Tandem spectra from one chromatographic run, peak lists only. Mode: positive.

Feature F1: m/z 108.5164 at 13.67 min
98.9480   1000
83.0560   758

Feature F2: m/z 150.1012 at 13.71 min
134.0738   941
110.0709   559
109.0707   706
108.0683   618
107.9487   559
82.9403   1000

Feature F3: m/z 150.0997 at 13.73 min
150.0997   1000
134.0564   73
133.0723   127
124.0845   89
123.0537   68
110.0689   76
110.0138   76
96.0633   76
80.9452   320

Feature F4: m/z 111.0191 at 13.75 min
111.0176   145
109.0178   164
107.0129   147
106.0132   965
105.9720   39
105.0429   78
101.0104   67
100.0119   173
98.0033   182
97.0086   1000
90.0002   58
89.0005   136
88.0029   438
78.9944   58
75.9716   111

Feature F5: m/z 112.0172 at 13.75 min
112.0158   88
110.0147   268
109.0173   420
107.0150   220
106.0145   760
103.8888   180
102.9544   84
100.0110   284
98.0091   628
97.0236   164
97.0081   712
89.0019   416
88.0048   1000
86.0562   64

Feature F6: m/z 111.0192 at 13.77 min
111.0207   70
107.0067   122
106.0131   869
102.9563   64
100.0141   73
98.0041   113
97.0081   1000
88.0030   272
78.9993   80

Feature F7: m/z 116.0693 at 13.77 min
116.0675   1000
110.9578   89
110.8643   78
92.9442   61
74.9367   167

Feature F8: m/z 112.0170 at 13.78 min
112.0161   126
110.0232   76
109.0181   367
108.8638   31
108.0394   53
107.0105   84
106.0130   902
98.0078   420
97.0081   1000
96.9872   57
89.0009   181
88.0046   516
87.9088   86
86.0590   53

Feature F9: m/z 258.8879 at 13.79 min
257.1017   43
251.9203   86
247.9005   70
244.0664   67
229.0460   55
216.1547   49
191.0558   86
188.0927   49
174.0286   113
171.0804   73
154.9720   49
144.0818   64
115.9627   70
91.9766   49
90.9751   1000

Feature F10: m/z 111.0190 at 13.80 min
111.0186   122
109.0063   90
107.0150   43
106.0130   902
102.9408   52
100.0083   174
98.0088   193
97.9917   76
97.0092   1000
89.0047   144
88.0026   231
87.9879   68
76.1040   101

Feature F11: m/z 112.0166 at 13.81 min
110.0137   95
109.0177   176
107.0103   241
106.0134   414
100.0129   43
99.0284   38
98.0058   220
97.0082   1000
93.9975   52
89.9952   40
88.9989   60
88.0740   48
88.0026   77
78.9972   58

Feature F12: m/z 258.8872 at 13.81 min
257.1258   50
242.1389   57
230.1364   104
230.0542   72
229.0463   60
228.8876   123
205.0491   82
162.0619   82
160.0691   50
145.0906   60
144.0809   76
123.9395   76
121.0721   104
116.9707   60
90.9751   1000

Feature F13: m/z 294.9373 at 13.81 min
293.1824   82
247.9593   77
226.9484   659
213.1141   109
193.1881   95
193.1036   109
184.8871   100
158.9582   245
144.0773   86
129.0483   86
115.9625   77
91.9786   64
90.9747   1000
80.9465   136

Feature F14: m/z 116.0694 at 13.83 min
116.0695   1000
92.9465   301

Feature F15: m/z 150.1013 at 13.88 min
150.0979   1000
133.0757   75
124.0816   93
123.0914   68
110.0728   136
109.0757   79
107.0566   100
94.8999   86
82.9460   72
80.9460   247

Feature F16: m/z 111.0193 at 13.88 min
111.0227   152
109.0164   150
107.0140   53
106.0151   342
101.0101   49
100.9386   59
100.0123   69
99.9895   61
99.1306   41
98.0065   240
97.0083   1000
88.9998   59
88.0048   51

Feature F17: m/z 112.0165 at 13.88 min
110.0122   117
109.0172   355
107.0632   34
107.0110   295
106.0147   736
105.9659   92
101.0113   75
100.0104   318
98.0068   375
97.0099   1000
88.9990   149
88.0035   278

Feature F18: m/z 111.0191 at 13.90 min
111.0196   85
109.0191   249
107.0148   196
106.9676   47
106.0150   313
105.0670   70
100.0113   94
98.0044   225
97.0076   1000
89.0009   64
88.0042   263
78.9986   88

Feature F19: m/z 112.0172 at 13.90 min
112.0169   81
109.0162   149
107.0107   292
106.0131   401
101.0107   106
100.0102   90
98.0064   528
97.0088   1000
89.0021   134
88.0047   519
82.0508   106
79.0011   96

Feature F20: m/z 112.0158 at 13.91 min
110.0158   245
109.0142   198
107.0106   70
106.0141   652
101.0107   173
100.0115   75
99.8718   56
98.9574   50
98.8814   78
98.0079   320
97.0081   1000
89.0012   234
88.0035   409
84.0488   53

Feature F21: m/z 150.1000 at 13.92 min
150.1028   1000
135.0711   153
123.0915   92
121.0656   92
116.9676   52
91.0252   118
83.0622   109
80.9439   148

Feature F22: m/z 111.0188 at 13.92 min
111.0204   182
109.0163   147
107.0098   308
106.0138   895
105.9941   231
100.0037   45
99.0553   56
98.0076   430
97.0080   1000
96.9678   101
88.9973   66
88.0056   769
75.9355   80

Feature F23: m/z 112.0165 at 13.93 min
112.0155   180
110.0125   97
109.9002   60
109.0167   207
107.0125   319
106.0138   841
101.9710   60
98.0047   174
97.9711   33
97.0076   1000
90.0001   56
88.9962   68
88.0036   224
78.9981   79

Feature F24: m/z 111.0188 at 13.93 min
111.0188   93
108.9085   69
106.0131   745
101.0102   137
100.0133   275
98.0094   117
97.0074   1000
91.0056   96
88.9925   86
88.0019   182
83.0632   72

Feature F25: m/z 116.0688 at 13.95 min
116.0696   1000
102.9478   91
74.9344   58

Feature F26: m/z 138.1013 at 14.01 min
138.1006   1000
135.9622   87
117.0236   87
98.0693   45
96.0804   87
96.0419   74

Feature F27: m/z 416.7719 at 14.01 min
414.9695   125
397.1994   71
394.0446   98
382.8276   94
374.3051   86
362.0965   78
346.9095   86
336.9875   82
328.0501   86
324.8392   71
323.8741   94
315.1834   90
291.9720   75
250.9148   106
247.0538   118
246.9290   90
242.8474   67
218.9088   71
216.9189   98
210.9643   78
191.8854   94
190.9527   125
190.8979   325
161.0625   67
137.0719   102
90.9739   82
82.9423   227
80.9468   1000

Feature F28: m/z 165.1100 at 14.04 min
165.1085   1000
148.0868   154
139.1014   100
137.1093   85
126.0890   135
126.0639   73
125.0752   108
124.0866   633
123.0950   131
122.0689   50
119.9643   96
118.9691   62
83.0594   116

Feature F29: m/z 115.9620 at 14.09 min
115.9627   1000
92.9428   185
85.0331   218

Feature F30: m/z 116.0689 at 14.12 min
116.0691   1000
92.9467   105
76.0427   96

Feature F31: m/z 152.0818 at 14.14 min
152.0800   1000
134.0554   123
125.0810   99
124.0930   153
111.0890   84
111.0657   237
111.0203   123
110.0678   118
109.0750   153
96.0670   138
82.9440   177

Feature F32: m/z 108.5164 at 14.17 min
93.0424   429
81.1749   1000

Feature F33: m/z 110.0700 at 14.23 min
110.0694   1000
106.0137   242
100.0138   68
97.0318   123
97.0082   365
93.0377   31
88.0034   126

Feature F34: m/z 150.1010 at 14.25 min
150.1007   1000
135.0635   85
134.0688   94
133.0742   57
124.0720   73
111.0191   142
109.0753   191
80.9463   297

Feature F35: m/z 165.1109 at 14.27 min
165.1093   1000
150.0680   83
150.0341   73
145.9503   57
135.9697   100
125.0609   70
124.0844   550
123.0960   60
123.0534   117
122.0729   60

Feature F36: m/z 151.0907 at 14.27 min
151.0937   1000
141.0624   110
134.0706   239
133.0354   135
121.0546   135
118.9693   196
111.0643   172
110.0955   104
110.0769   74
110.0595   203
100.0101   203
85.0385   153

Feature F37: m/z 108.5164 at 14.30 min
81.1667   1000

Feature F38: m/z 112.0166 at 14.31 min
112.0176   158
106.0158   495
99.0078   125
98.0061   397
97.0086   1000
89.0007   364
88.0008   342

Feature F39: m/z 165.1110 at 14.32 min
165.1123   1000
149.0936   86
149.0735   56
148.0866   202
139.0978   71
138.0887   107
125.0910   107
124.0839   276
122.0802   80
119.9732   56
118.9697   56
110.0703   59
78.0333   80

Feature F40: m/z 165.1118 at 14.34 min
151.1093   259
149.0777   284
148.0857   951
147.0874   308
125.0804   407
124.9708   308
124.0867   1000
123.0698   444
119.9730   382
105.0435   210
83.0585   543
80.9452   617

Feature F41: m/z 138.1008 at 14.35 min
138.1007   1000
116.9719   98
96.0538   75
80.9476   75

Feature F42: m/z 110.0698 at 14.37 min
110.0697   1000
106.0844   24
106.0093   66
100.0136   44
97.0080   203
96.9920   38
89.0027   31
87.9960   38
80.8944   27

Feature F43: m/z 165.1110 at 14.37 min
165.1120   1000
149.1885   83
148.1187   58
148.0776   83
147.0916   79
145.9569   141
126.1027   145
126.0637   95
125.1092   91
125.0740   91
124.0820   369
123.0938   95
123.0708   228
120.9760   95
120.9584   145
109.0742   245
83.0604   183
82.0627   100

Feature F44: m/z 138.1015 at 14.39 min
138.1000   1000
135.0555   55
126.9628   33
122.0707   64
121.0758   44
116.9698   62
111.0902   60
98.0682   60

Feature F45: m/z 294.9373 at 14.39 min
293.1608   95
293.1181   151
270.9850   95
270.8669   64
255.0062   61
254.2916   91
254.2665   121
253.1023   68
247.9585   208
239.0878   64
226.9479   640
208.8895   49
201.1091   83
158.9650   1000
150.1278   91
119.9509   72
90.9755   682

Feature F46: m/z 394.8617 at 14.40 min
393.1855   167
393.0702   72
393.0303   80
357.9196   61
352.3955   99
352.0902   53
348.9901   65
330.8053   68
326.9443   91
312.9483   80
282.1516   91
271.9239   76
254.8058   84
239.9148   80
229.0133   76
226.9510   1000
225.8904   103
195.1287   80
189.0167   133
188.9089   87
172.9962   118
158.9624   631
148.9947   65
90.9743   373
82.9430   84

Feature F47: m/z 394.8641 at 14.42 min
393.2845   136
379.0739   70
337.1620   81
337.1272   78
329.2410   89
327.8869   89
314.8614   63
306.0819   111
305.9959   199
228.9579   70
228.8748   81
227.9268   59
226.9497   1000
208.9168   188
204.9917   85
202.2315   52
194.1335   70
191.9097   129
190.9030   44
176.1053   89
174.9391   78
160.0338   100
159.9706   78
158.9614   336
158.9340   92
158.9170   125
133.9798   107
90.9768   454

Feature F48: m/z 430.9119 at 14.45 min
428.7069   114
428.3072   85
428.0294   95
388.8328   80
383.9533   55
370.1702   124
362.9206   90
337.1980   114
320.8567   149
296.8615   70
294.9292   184
260.9298   70
244.9770   70
226.9510   1000
226.9100   80
218.0002   99
184.8863   119
162.0542   114
161.0628   80
158.9608   373
140.0662   124
136.0994   95
136.0591   139
135.9535   159
122.0550   119
90.9743   443
80.9446   99

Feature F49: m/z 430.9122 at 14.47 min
429.2664   63
429.1590   70
428.6863   52
407.9584   48
406.9764   37
362.2643   59
343.1641   37
309.2772   48
298.9010   50
294.9383   187
276.8812   70
249.9829   48
233.0754   35
227.9568   78
226.9507   1000
226.8977   41
226.8768   54
210.9721   46
208.9048   57
202.8998   59
188.9043   46
185.0386   41
184.8835   189
162.0428   37
158.9639   48
147.0501   65
132.9956   74
90.9753   237

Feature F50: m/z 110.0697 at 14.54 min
110.0702   1000
107.0135   25
106.0155   63
100.0036   28
98.0031   39
97.0086   88

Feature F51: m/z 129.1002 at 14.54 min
129.0990   1000
117.9768   144
87.0910   144
85.0354   103
84.0808   90

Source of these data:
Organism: Citrus sinensis
Acquired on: maXis 4G
Preparation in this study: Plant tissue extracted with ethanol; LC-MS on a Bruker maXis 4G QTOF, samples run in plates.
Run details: hlb disease rating: 3.5; strain: Temple; material: Leaf; genotype: rootstock: Cleopatra Mandarin
Dataset: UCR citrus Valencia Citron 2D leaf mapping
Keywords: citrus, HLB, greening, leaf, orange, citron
